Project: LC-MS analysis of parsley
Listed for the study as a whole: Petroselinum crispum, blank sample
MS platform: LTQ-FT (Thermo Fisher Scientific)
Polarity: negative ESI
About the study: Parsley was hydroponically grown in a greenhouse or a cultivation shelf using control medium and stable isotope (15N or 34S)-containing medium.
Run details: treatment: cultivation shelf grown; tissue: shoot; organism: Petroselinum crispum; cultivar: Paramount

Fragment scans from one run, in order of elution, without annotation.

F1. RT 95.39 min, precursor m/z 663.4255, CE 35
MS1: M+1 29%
299.2601, 6.2%; 311.2974, 5.7%; 383.2405, 7.0%; 399.8425, 6.4%; 483.3961, 29.9%; 501.2560, 16.3%; 523.6276, 19.3%; 541.5128, 44.7%; 559.3959, 56.4%; 599.0444, 19.2%; 601.8453, 6.2%; 617.1516, 100.0%; 628.2459, 17.1%; 640.7104, 8.4%; 644.4149, 10.4%; 645.1238, 8.2%; 646.4095, 9.9%; 649.3301, 5.8%

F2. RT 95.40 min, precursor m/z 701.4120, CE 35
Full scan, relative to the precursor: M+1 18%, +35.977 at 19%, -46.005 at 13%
249.1334, 6.6%; 400.7954, 5.1%; 414.3050, 2.2%; 445.4800, 2.8%; 447.3770, 15.1%; 465.2844, 3.2%; 585.0829, 2.5%; 636.9193, 2.2%; 654.6319, 5.6%; 655.2679, 100.0%; 683.3157, 33.5%; 684.5262, 30.1%; 685.6893, 22.1%; 686.6711, 3.3%

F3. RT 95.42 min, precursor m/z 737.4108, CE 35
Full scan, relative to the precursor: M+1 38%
691.3337, 100.0%

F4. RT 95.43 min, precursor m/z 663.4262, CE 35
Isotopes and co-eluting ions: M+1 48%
371.6544, 9.8%; 387.2191, 4.6%; 483.5172, 34.6%; 501.4304, 16.5%; 523.5147, 20.9%; 537.3831, 4.6%; 541.3802, 45.1%; 549.8771, 5.5%; 559.5893, 69.5%; 579.3057, 6.4%; 599.0605, 34.2%; 601.5394, 8.0%; 617.2816, 100.0%; 618.8658, 5.6%; 619.4910, 11.6%; 627.3203, 12.2%; 645.4258, 7.3%; 647.4498, 4.6%

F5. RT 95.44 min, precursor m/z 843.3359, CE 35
307.3084, 37.2%; 311.2978, 20.0%; 341.2114, 13.6%; 351.2143, 19.1%; 355.2624, 17.5%; 429.3597, 21.3%; 443.3290, 64.5%; 473.2809, 37.4%; 487.2895, 52.3%; 587.2454, 24.3%; 635.2913, 36.5%; 649.4456, 17.5%; 653.4332, 39.6%; 667.3680, 100.0%; 759.1315, 19.1%; 783.5538, 23.1%; 801.3364, 21.2%; 824.7538, 16.6%

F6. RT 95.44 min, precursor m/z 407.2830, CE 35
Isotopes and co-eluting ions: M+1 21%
329.3840, 2.8%; 343.4229, 10.2%; 360.9770, 2.3%; 389.3436, 100.0%

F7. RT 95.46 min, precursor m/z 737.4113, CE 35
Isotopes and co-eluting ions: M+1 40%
459.1075, 2.8%; 691.2742, 100.0%

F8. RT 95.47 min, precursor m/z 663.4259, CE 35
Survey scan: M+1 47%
363.3648, 3.4%; 385.2247, 3.1%; 445.0538, 3.0%; 483.4255, 14.5%; 501.2195, 17.9%; 523.3707, 14.8%; 541.4365, 32.7%; 559.3232, 58.8%; 577.4792, 10.8%; 578.7225, 3.0%; 591.4986, 3.7%; 599.1456, 18.1%; 599.8190, 3.0%; 617.2986, 100.0%; 626.1296, 4.1%; 627.3620, 3.3%; 645.3563, 2.6%; 646.2631, 3.9%

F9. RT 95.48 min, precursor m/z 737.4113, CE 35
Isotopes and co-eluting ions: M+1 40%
460.0193, 2.3%; 654.3002, 2.1%; 691.0190, 2.7%; 692.3442, 100.0%

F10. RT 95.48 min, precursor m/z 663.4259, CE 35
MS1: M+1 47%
446.0864, 11.6%; 474.2460, 13.4%; 484.3083, 58.9%; 502.2172, 22.9%; 523.3238, 13.8%; 541.5099, 16.2%; 542.2163, 70.8%; 544.5823, 19.8%; 560.1962, 74.4%; 599.6214, 13.9%; 600.4630, 34.4%; 602.4649, 22.6%; 617.7199, 49.7%; 618.3630, 100.0%; 618.9669, 12.4%; 626.4556, 35.7%; 628.5108, 20.2%; 646.3953, 52.1%

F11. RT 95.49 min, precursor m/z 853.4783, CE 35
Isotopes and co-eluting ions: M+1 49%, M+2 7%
494.3628, 12.6%; 582.9959, 13.3%; 635.2958, 15.5%; 749.3165, 7.5%; 751.5187, 9.6%; 752.4486, 8.1%; 765.7535, 9.2%; 799.5368, 8.4%; 806.9837, 100.0%; 807.5997, 33.4%; 808.4515, 8.0%; 809.6880, 52.2%; 810.4816, 12.0%; 816.4258, 20.2%; 817.2010, 8.0%; 817.8844, 10.0%; 824.3906, 7.9%; 834.6392, 20.0%

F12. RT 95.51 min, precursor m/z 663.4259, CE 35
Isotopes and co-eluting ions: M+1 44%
427.7646, 5.4%; 483.5101, 4.9%; 484.5714, 30.8%; 500.5577, 7.9%; 502.3710, 8.6%; 541.7809, 21.9%; 542.4988, 16.2%; 559.3034, 17.1%; 560.2250, 58.3%; 580.7584, 4.8%; 599.9713, 14.1%; 600.6220, 29.3%; 617.5353, 13.3%; 618.3442, 100.0%; 626.5605, 10.0%; 628.3835, 6.1%; 630.6752, 5.2%; 646.5453, 5.7%

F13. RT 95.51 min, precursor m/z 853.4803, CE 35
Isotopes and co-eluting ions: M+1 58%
418.4717, 8.1%; 474.3258, 7.9%; 536.2211, 12.3%; 601.6218, 9.8%; 610.2495, 8.6%; 687.3396, 8.7%; 741.9156, 8.7%; 768.7319, 21.5%; 778.1122, 8.9%; 806.5334, 59.4%; 807.3225, 100.0%; 808.2696, 17.6%; 808.9943, 11.6%; 816.8666, 11.6%; 822.8731, 8.7%; 834.7169, 52.4%; 835.4230, 16.8%; 837.2885, 8.1%

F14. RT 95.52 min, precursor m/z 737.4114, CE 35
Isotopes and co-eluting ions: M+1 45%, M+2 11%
279.3317, 3.0%; 297.3249, 2.6%; 405.8008, 3.8%; 448.0955, 3.2%; 451.2075, 2.0%; 459.2860, 4.7%; 591.7534, 3.0%; 677.7960, 3.3%; 691.2123, 3.7%; 692.3331, 100.0%; 710.1699, 2.2%; 719.8041, 3.8%; 720.6039, 5.6%

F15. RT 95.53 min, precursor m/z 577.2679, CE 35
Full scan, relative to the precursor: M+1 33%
197.1049, 6.2%; 206.9013, 14.7%; 225.0444, 100.0%; 225.9033, 7.0%; 255.3125, 14.5%; 276.0130, 5.3%; 277.3392, 14.1%; 299.1584, 46.2%; 313.0532, 4.9%; 341.2399, 4.4%; 409.3216, 9.3%; 489.3362, 4.6%; 493.1872, 52.6%; 505.2951, 4.1%; 513.1872, 49.0%; 522.5400, 7.1%; 533.8101, 4.2%; 559.5249, 24.9%

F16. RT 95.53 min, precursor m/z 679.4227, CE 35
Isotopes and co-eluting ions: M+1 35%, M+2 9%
211.2035, 25.6%; 249.0870, 8.7%; 271.0825, 3.7%; 399.2089, 4.9%; 411.1169, 3.9%; 429.3776, 12.1%; 447.2416, 16.1%; 451.4298, 17.8%; 527.5010, 5.2%; 557.2585, 15.2%; 597.6563, 6.3%; 605.4941, 8.6%; 615.5456, 24.8%; 625.3611, 4.7%; 633.4590, 48.3%; 635.3279, 100.0%; 659.1522, 4.5%; 661.3113, 11.1%

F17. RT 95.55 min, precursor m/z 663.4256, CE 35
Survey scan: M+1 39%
436.5027, 7.4%; 484.3476, 19.5%; 501.3047, 6.5%; 502.4515, 12.9%; 524.0115, 8.2%; 524.6213, 8.3%; 542.5639, 27.0%; 559.2307, 6.4%; 560.3376, 40.0%; 578.3957, 5.2%; 582.6186, 21.8%; 599.4769, 11.8%; 600.3521, 47.9%; 617.4274, 15.6%; 618.3392, 100.0%; 620.1323, 13.1%; 645.7817, 18.8%; 649.3143, 18.2%

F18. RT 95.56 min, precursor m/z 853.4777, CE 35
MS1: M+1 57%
313.0624, 5.3%; 419.1473, 5.2%; 485.7828, 4.5%; 537.9718, 10.2%; 598.3650, 11.7%; 620.5313, 3.7%; 635.2857, 12.0%; 719.8525, 17.9%; 727.5969, 3.7%; 763.5909, 4.4%; 775.7676, 3.8%; 788.1360, 4.8%; 807.3328, 100.0%; 809.4656, 7.2%; 816.3920, 4.4%; 817.8843, 5.6%; 826.9395, 23.0%; 835.1955, 19.7%

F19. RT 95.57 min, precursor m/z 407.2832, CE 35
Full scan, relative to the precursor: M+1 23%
329.2352, 2.1%; 389.4247, 100.0%

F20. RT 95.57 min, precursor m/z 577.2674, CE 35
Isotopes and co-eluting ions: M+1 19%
188.8526, 4.8%; 224.9623, 84.5%; 255.2830, 10.6%; 299.1062, 100.0%; 308.3018, 4.7%; 339.1248, 8.7%; 449.3823, 7.8%; 475.3255, 9.5%; 493.1298, 32.0%; 505.3587, 6.0%; 513.1656, 21.0%; 520.6758, 5.7%; 522.5303, 7.4%; 523.4343, 8.6%; 531.1915, 15.7%; 533.5275, 11.9%; 541.2714, 7.2%; 545.3322, 7.4%

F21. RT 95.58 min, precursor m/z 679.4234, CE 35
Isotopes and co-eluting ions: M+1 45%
211.2123, 20.4%; 249.1639, 27.8%; 401.0703, 5.8%; 415.4576, 9.5%; 427.0767, 5.5%; 429.2125, 5.5%; 447.1882, 5.5%; 461.3977, 12.3%; 513.0768, 13.5%; 539.3907, 13.0%; 557.2208, 33.1%; 575.1799, 5.9%; 595.3778, 6.4%; 605.4418, 6.6%; 615.4266, 28.8%; 633.4218, 66.6%; 635.2748, 100.0%; 660.7047, 6.0%

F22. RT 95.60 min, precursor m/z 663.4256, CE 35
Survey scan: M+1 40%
411.7215, 10.4%; 465.4901, 11.3%; 503.0948, 11.3%; 560.1924, 25.2%; 561.1639, 32.8%; 581.0051, 13.8%; 591.5018, 10.4%; 601.4623, 38.1%; 605.3699, 21.9%; 617.1730, 20.2%; 618.9289, 100.0%; 619.6111, 49.6%; 621.3104, 46.0%; 637.2106, 12.5%; 642.6791, 11.3%; 647.2703, 29.5%; 647.9360, 17.6%; 649.3967, 32.0%

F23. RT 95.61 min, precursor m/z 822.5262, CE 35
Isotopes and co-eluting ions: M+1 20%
283.2458, 7.7%; 537.5359, 2.8%; 680.4923, 3.3%; 747.8583, 2.4%; 758.3796, 4.0%; 762.5466, 100.0%; 763.6725, 2.3%; 764.7657, 6.9%; 776.8716, 6.4%; 786.3503, 4.2%; 787.0364, 2.3%; 803.0555, 2.0%; 804.7243, 4.5%

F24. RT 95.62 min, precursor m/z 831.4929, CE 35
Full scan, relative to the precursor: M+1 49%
287.0667, 4.3%; 479.3783, 6.2%; 483.2614, 5.6%; 537.4261, 100.0%; 538.4393, 7.0%; 575.3012, 26.1%; 623.7820, 5.4%; 651.8522, 4.8%; 693.5388, 10.7%; 718.7664, 5.7%; 719.5912, 13.7%; 721.5796, 8.9%; 733.6270, 24.0%; 734.5678, 5.4%; 761.3782, 12.5%; 785.2423, 8.6%; 813.4377, 5.4%; 814.3728, 7.9%

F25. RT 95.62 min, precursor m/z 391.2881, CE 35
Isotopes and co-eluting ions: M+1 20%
272.1923, 2.4%; 276.2934, 2.7%; 327.3355, 17.7%; 337.4053, 2.9%; 345.2021, 100.0%; 347.0627, 5.0%; 373.2911, 63.2%; 374.4005, 6.3%; 375.4424, 7.5%

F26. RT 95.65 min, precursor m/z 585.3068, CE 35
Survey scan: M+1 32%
277.3198, 100.0%; 346.3445, 2.7%; 395.3842, 3.0%; 539.1008, 2.4%; 541.5574, 3.0%; 549.5037, 8.1%; 557.0775, 2.1%; 567.4100, 12.1%

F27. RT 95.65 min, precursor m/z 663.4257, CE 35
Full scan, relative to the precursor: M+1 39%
311.2379, 11.8%; 410.9103, 9.6%; 412.1656, 14.4%; 485.2612, 24.6%; 503.4236, 14.6%; 524.5399, 17.0%; 541.3946, 10.3%; 543.3545, 25.8%; 559.6562, 10.7%; 561.1329, 91.5%; 601.4843, 27.0%; 618.8378, 40.5%; 619.4771, 100.0%; 621.0605, 16.7%; 621.6962, 19.4%; 629.4138, 16.1%; 647.6781, 19.8%; 649.3505, 36.1%

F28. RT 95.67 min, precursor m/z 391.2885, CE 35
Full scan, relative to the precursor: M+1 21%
255.2632, 4.2%; 276.2960, 3.2%; 278.2604, 2.8%; 327.4077, 13.6%; 337.1982, 11.7%; 345.1738, 100.0%; 347.3712, 6.6%; 373.3882, 63.7%; 374.3875, 9.5%; 375.4572, 9.6%

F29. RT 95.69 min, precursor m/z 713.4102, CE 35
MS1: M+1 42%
277.3192, 81.4%; 297.0398, 4.1%; 382.7328, 5.2%; 407.2916, 3.4%; 433.3913, 3.0%; 446.5050, 2.8%; 459.5373, 2.9%; 513.1140, 10.4%; 543.5362, 2.6%; 606.6951, 7.4%; 637.5048, 3.8%; 641.3133, 3.0%; 659.2233, 7.3%; 667.2169, 100.0%; 695.2811, 19.5%; 695.9792, 2.7%; 697.5907, 8.4%; 698.2366, 4.3%

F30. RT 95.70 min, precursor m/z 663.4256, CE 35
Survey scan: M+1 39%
392.3906, 5.4%; 410.8210, 20.7%; 447.2347, 8.6%; 451.3356, 11.0%; 485.2950, 8.8%; 493.7251, 8.6%; 524.7873, 15.3%; 536.4797, 13.2%; 551.3127, 5.1%; 560.7943, 20.9%; 561.4435, 19.0%; 601.4318, 4.5%; 619.2542, 100.0%; 621.3499, 32.3%; 622.9673, 7.8%; 647.5594, 25.5%; 649.1124, 38.8%; 650.3111, 4.7%

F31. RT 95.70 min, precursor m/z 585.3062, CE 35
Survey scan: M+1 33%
269.1539, 5.2%; 277.3009, 100.0%; 301.3713, 2.0%; 343.7061, 2.6%; 374.2200, 2.5%; 441.6657, 2.6%; 452.9129, 3.4%; 485.4786, 5.4%; 522.6337, 3.4%; 525.4202, 2.2%; 527.4384, 4.2%; 538.3708, 5.3%; 539.3132, 10.9%; 541.0118, 22.1%; 566.8041, 3.1%; 567.4456, 17.6%; 568.3793, 6.9%

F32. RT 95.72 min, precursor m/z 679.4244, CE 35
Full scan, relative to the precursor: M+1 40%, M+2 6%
211.1558, 33.0%; 250.0094, 12.8%; 277.3175, 74.6%; 401.2391, 28.9%; 418.8287, 16.4%; 428.1159, 21.8%; 539.2375, 14.5%; 540.4429, 16.1%; 544.6320, 12.0%; 558.1708, 79.8%; 575.4059, 19.1%; 616.2203, 88.2%; 634.3651, 17.0%; 636.2477, 100.0%; 644.4894, 19.4%; 660.2409, 14.8%; 661.2025, 14.7%; 662.2584, 33.0%

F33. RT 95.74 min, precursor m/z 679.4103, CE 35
211.1876, 19.2%; 249.1511, 20.5%; 277.2992, 100.0%; 339.1272, 12.4%; 393.2895, 10.9%; 401.2422, 32.0%; 413.2946, 10.2%; 425.3208, 10.7%; 429.3836, 15.1%; 451.4575, 11.1%; 513.0611, 20.5%; 539.3389, 13.7%; 545.3740, 8.5%; 557.2951, 16.8%; 599.5359, 9.8%; 615.2587, 60.8%; 633.2683, 26.4%; 635.2040, 68.1%

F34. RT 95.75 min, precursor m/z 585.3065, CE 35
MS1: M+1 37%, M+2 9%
275.0152, 16.7%; 346.2210, 9.1%; 358.9797, 8.4%; 400.2411, 11.1%; 453.3235, 15.0%; 457.3880, 22.4%; 467.3471, 11.0%; 469.4068, 8.2%; 495.6766, 19.6%; 505.0650, 12.4%; 509.3637, 8.1%; 531.0306, 7.6%; 539.6523, 29.0%; 542.3582, 28.8%; 543.6058, 12.9%; 567.1747, 100.0%; 567.8307, 21.5%; 569.7480, 11.8%

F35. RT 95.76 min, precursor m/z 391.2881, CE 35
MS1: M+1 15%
277.2191, 2.2%; 337.2687, 5.7%; 345.2894, 100.0%; 347.1604, 9.5%; 363.2609, 3.6%; 373.2992, 49.5%; 374.4016, 5.3%; 375.3227, 5.9%

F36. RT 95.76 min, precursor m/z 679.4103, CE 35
249.2287, 9.8%; 250.1358, 7.7%; 278.3380, 47.2%; 309.9889, 6.8%; 401.1212, 10.6%; 402.3519, 28.8%; 447.1740, 12.9%; 500.6104, 9.9%; 514.1991, 21.9%; 526.4048, 12.1%; 558.6347, 14.9%; 598.5638, 10.1%; 616.3151, 33.5%; 635.2874, 7.0%; 636.3162, 100.0%; 644.0760, 7.6%; 646.1070, 6.7%; 662.0654, 12.8%

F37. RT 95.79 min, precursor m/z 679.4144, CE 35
211.2135, 11.2%; 235.2091, 4.9%; 249.3008, 5.9%; 277.2626, 81.2%; 401.2601, 27.8%; 404.9583, 4.0%; 419.3365, 10.2%; 429.3734, 8.0%; 433.2338, 5.9%; 447.1356, 6.2%; 513.0236, 19.0%; 557.3126, 19.6%; 575.1390, 8.6%; 615.2394, 36.7%; 633.4379, 40.5%; 635.2774, 100.0%; 660.9300, 5.4%; 661.6615, 12.0%

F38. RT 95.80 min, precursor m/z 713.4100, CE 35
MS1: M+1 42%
252.9992, 4.5%; 277.2861, 14.0%; 278.3134, 5.3%; 385.1805, 7.1%; 389.2617, 15.3%; 448.4550, 3.8%; 459.6659, 15.4%; 516.7451, 3.7%; 627.5952, 6.6%; 630.0901, 3.6%; 630.7304, 5.7%; 668.1589, 100.0%; 670.1669, 8.2%; 671.7712, 8.8%; 678.4827, 4.8%; 696.6275, 7.5%; 697.7303, 5.8%; 698.6241, 5.5%

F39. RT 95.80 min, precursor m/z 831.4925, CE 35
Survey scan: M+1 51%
537.3903, 100.0%; 538.0934, 10.5%; 575.5103, 72.6%; 576.4603, 9.8%; 579.5132, 19.0%; 637.4836, 18.5%; 665.5641, 25.0%; 685.4405, 12.6%; 693.2816, 9.7%; 733.7607, 34.1%; 741.4516, 6.6%; 761.4368, 20.4%; 774.8620, 7.9%; 786.5281, 8.9%; 794.5436, 6.5%; 809.0624, 23.4%; 812.9464, 14.1%; 814.4606, 7.6%

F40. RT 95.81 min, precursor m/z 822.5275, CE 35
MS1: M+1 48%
315.8587, 3.4%; 352.0450, 2.6%; 554.3145, 2.5%; 694.4617, 3.9%; 726.2539, 2.3%; 762.4860, 100.0%; 763.4644, 3.7%; 776.4377, 9.4%; 778.5485, 4.6%; 786.4774, 4.5%; 794.0325, 2.1%; 804.6869, 8.1%; 805.3104, 2.7%

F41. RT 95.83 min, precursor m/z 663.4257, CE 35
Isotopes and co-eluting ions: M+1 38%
321.1318, 2.3%; 359.9019, 2.3%; 446.9909, 2.4%; 483.4694, 16.1%; 501.2217, 16.0%; 523.2786, 10.8%; 541.3755, 40.2%; 558.6721, 5.1%; 559.3335, 27.2%; 581.3445, 2.3%; 599.3162, 26.1%; 617.3057, 100.0%; 645.7530, 2.9%

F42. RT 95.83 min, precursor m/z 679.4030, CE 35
211.2459, 7.3%; 249.2428, 6.9%; 253.1248, 8.0%; 277.3212, 100.0%; 401.2894, 26.6%; 419.4867, 5.6%; 429.4615, 4.7%; 447.2890, 5.1%; 499.4626, 4.7%; 513.0157, 12.0%; 557.4000, 25.3%; 574.9218, 4.9%; 605.7425, 8.1%; 615.0076, 20.3%; 615.7108, 10.2%; 633.2878, 23.0%; 635.3879, 75.2%; 661.7625, 11.4%

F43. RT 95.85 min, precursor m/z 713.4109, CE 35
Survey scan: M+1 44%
277.2971, 49.4%; 298.0521, 6.2%; 344.1695, 11.2%; 384.3619, 10.7%; 385.1849, 29.3%; 453.3172, 6.9%; 459.3779, 5.9%; 460.4142, 7.8%; 493.2317, 7.5%; 513.3389, 9.5%; 559.7993, 18.9%; 633.6329, 6.6%; 650.6892, 13.2%; 667.1747, 29.3%; 667.7896, 10.0%; 668.4050, 100.0%; 670.6302, 13.3%; 697.9822, 11.6%

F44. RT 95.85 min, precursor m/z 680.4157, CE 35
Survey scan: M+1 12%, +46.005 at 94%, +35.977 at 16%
211.0048, 35.2%; 278.2421, 83.3%; 401.2862, 46.0%; 402.1929, 35.7%; 419.1075, 37.6%; 441.3007, 12.9%; 444.3170, 14.7%; 452.2526, 22.4%; 499.1794, 21.4%; 532.5587, 27.2%; 540.7056, 15.0%; 547.7718, 20.1%; 558.4850, 38.7%; 576.4527, 27.8%; 616.2709, 100.0%; 634.5226, 81.1%; 636.2589, 41.6%; 662.2481, 15.9%

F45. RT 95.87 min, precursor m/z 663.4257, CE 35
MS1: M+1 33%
279.2747, 5.6%; 447.0515, 2.3%; 483.4796, 9.2%; 501.2838, 3.2%; 523.4968, 7.2%; 541.3937, 26.2%; 559.3204, 10.2%; 599.2358, 17.8%; 617.3416, 100.0%; 619.2396, 3.1%; 645.7027, 2.7%

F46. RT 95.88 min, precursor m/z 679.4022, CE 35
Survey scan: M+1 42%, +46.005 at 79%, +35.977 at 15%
253.1015, 3.7%; 277.3436, 100.0%; 401.3468, 28.7%; 419.1345, 7.8%; 451.2655, 2.7%; 460.9261, 2.5%; 499.2750, 4.2%; 513.1804, 20.0%; 539.3741, 6.7%; 557.3085, 14.1%; 567.6551, 2.4%; 615.1984, 19.4%; 619.5303, 4.1%; 625.6602, 3.0%; 633.3871, 35.4%; 635.2960, 47.4%; 648.9794, 2.7%; 661.2762, 9.6%

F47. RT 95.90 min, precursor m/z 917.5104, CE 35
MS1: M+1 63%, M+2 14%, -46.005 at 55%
296.1144, 15.2%; 327.3722, 11.7%; 397.4337, 12.7%; 501.2661, 19.0%; 521.8514, 77.7%; 575.5146, 46.9%; 627.2424, 12.2%; 686.1539, 14.9%; 702.6524, 22.5%; 707.4599, 43.3%; 743.6962, 48.0%; 752.9835, 37.3%; 771.6412, 73.2%; 775.8825, 27.2%; 822.9504, 75.8%; 843.4082, 100.0%; 859.5627, 17.2%; 878.9457, 39.4%

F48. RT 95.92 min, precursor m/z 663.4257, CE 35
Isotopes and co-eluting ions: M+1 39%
279.2527, 4.3%; 447.2855, 2.3%; 483.5153, 5.2%; 523.5805, 2.2%; 541.3279, 22.1%; 559.2386, 16.9%; 599.2904, 8.4%; 617.3644, 100.0%; 645.3415, 4.9%

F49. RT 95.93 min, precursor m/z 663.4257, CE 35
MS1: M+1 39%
392.3098, 3.4%; 401.2669, 2.8%; 409.3843, 4.9%; 448.3923, 10.2%; 474.0074, 4.1%; 484.0389, 5.6%; 484.6629, 6.9%; 524.3232, 5.0%; 541.4004, 5.4%; 542.4321, 20.6%; 559.5955, 11.7%; 560.2563, 8.9%; 568.5777, 5.0%; 600.3878, 12.7%; 617.5909, 23.8%; 618.3941, 100.0%; 646.0967, 4.4%; 649.1661, 7.6%

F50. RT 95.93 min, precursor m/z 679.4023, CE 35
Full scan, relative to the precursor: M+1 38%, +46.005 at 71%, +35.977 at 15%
211.2352, 10.1%; 235.1089, 5.4%; 249.2134, 9.9%; 253.1356, 12.4%; 401.1926, 51.0%; 419.3508, 56.0%; 425.4919, 4.5%; 427.0021, 5.9%; 513.2616, 30.4%; 539.2946, 5.1%; 557.4119, 20.2%; 595.2839, 4.5%; 600.1133, 4.7%; 615.2214, 33.7%; 633.3898, 33.9%; 635.3469, 100.0%; 643.3201, 6.7%; 661.3478, 10.2%

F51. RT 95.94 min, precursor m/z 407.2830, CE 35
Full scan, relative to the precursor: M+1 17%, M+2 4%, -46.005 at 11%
329.3582, 3.8%; 361.1689, 2.3%; 389.3672, 100.0%

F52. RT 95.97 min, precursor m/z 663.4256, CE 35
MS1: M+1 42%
280.1339, 3.2%; 484.3765, 6.7%; 501.8672, 4.0%; 524.4278, 4.9%; 541.6995, 3.1%; 542.3502, 20.4%; 559.3449, 2.4%; 560.1956, 10.2%; 574.7165, 4.8%; 582.7054, 2.9%; 599.5794, 3.3%; 600.4443, 10.0%; 601.3828, 2.9%; 602.2715, 2.3%; 617.5411, 21.9%; 618.4576, 100.0%; 647.2910, 3.2%; 649.1594, 7.2%

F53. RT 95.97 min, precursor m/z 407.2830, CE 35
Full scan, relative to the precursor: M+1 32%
329.3680, 3.8%; 343.3764, 9.1%; 389.3529, 100.0%

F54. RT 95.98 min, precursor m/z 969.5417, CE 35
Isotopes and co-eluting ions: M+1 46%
689.7715, 29.3%; 714.8912, 8.2%; 735.3597, 52.4%; 755.1563, 12.5%; 763.2695, 12.2%; 817.7801, 20.9%; 883.2498, 61.2%; 893.1174, 18.4%; 928.8969, 12.9%; 933.5031, 100.0%; 951.8532, 34.6%

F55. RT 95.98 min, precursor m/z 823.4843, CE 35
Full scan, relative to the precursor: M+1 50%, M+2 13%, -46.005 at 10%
511.4215, 8.1%; 605.0717, 2.7%; 641.4547, 4.2%; 643.6775, 5.2%; 723.7199, 2.7%; 751.4319, 3.1%; 762.4534, 100.0%; 763.5225, 52.8%; 764.1810, 4.8%; 777.3210, 5.1%; 778.9813, 8.7%; 786.5967, 4.2%; 787.5140, 7.4%; 805.4943, 2.3%; 806.1370, 5.7%; 807.3168, 7.8%

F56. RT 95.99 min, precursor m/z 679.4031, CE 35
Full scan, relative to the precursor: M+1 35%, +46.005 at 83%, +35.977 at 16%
277.2465, 94.0%; 278.2493, 100.0%; 401.3112, 29.3%; 402.2153, 19.1%; 419.3705, 24.3%; 420.2614, 21.8%; 430.1854, 8.3%; 513.3343, 12.3%; 514.1665, 10.5%; 558.2977, 15.8%; 592.7141, 14.6%; 606.6115, 8.0%; 612.0550, 8.3%; 616.2223, 21.9%; 619.6108, 8.2%; 634.3066, 33.6%; 636.2195, 13.4%; 663.0502, 10.4%

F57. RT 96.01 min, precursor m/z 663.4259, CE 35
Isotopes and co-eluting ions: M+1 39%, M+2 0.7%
484.4631, 13.4%; 502.3072, 6.1%; 518.7516, 6.2%; 524.5976, 6.5%; 541.5211, 4.2%; 542.1931, 22.1%; 542.8408, 7.0%; 560.0605, 4.2%; 566.7574, 3.0%; 577.6813, 3.4%; 582.5429, 3.5%; 599.6009, 6.1%; 600.3808, 11.2%; 617.8730, 39.2%; 618.5345, 100.0%; 620.4486, 3.2%; 646.6491, 4.1%; 649.4301, 3.9%

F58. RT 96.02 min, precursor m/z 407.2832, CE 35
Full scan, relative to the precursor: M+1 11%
329.3894, 3.7%; 343.3876, 12.6%; 389.3540, 100.0%

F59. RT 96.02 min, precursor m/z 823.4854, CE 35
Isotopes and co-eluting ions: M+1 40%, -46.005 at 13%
441.4546, 8.2%; 444.1453, 4.4%; 573.3779, 3.3%; 672.6791, 4.0%; 727.6995, 14.5%; 736.6496, 11.0%; 761.9531, 6.5%; 762.6857, 67.9%; 763.6034, 100.0%; 769.3448, 5.1%; 776.7607, 9.4%; 777.5367, 3.4%; 779.4034, 7.3%; 787.0991, 30.0%; 792.7747, 3.9%; 803.6385, 9.5%; 805.7192, 23.8%; 807.0014, 8.6%

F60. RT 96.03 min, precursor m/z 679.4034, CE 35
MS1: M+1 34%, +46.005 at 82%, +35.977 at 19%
211.2228, 17.5%; 250.3166, 16.2%; 253.0492, 17.1%; 276.8128, 33.0%; 278.2751, 81.9%; 401.2016, 33.9%; 402.2710, 41.5%; 415.4840, 19.6%; 419.2624, 40.7%; 452.2296, 20.3%; 513.1780, 27.0%; 514.3228, 57.5%; 557.5034, 19.3%; 558.2686, 49.1%; 615.9117, 16.8%; 616.6422, 18.6%; 634.3970, 27.7%; 636.2510, 100.0%
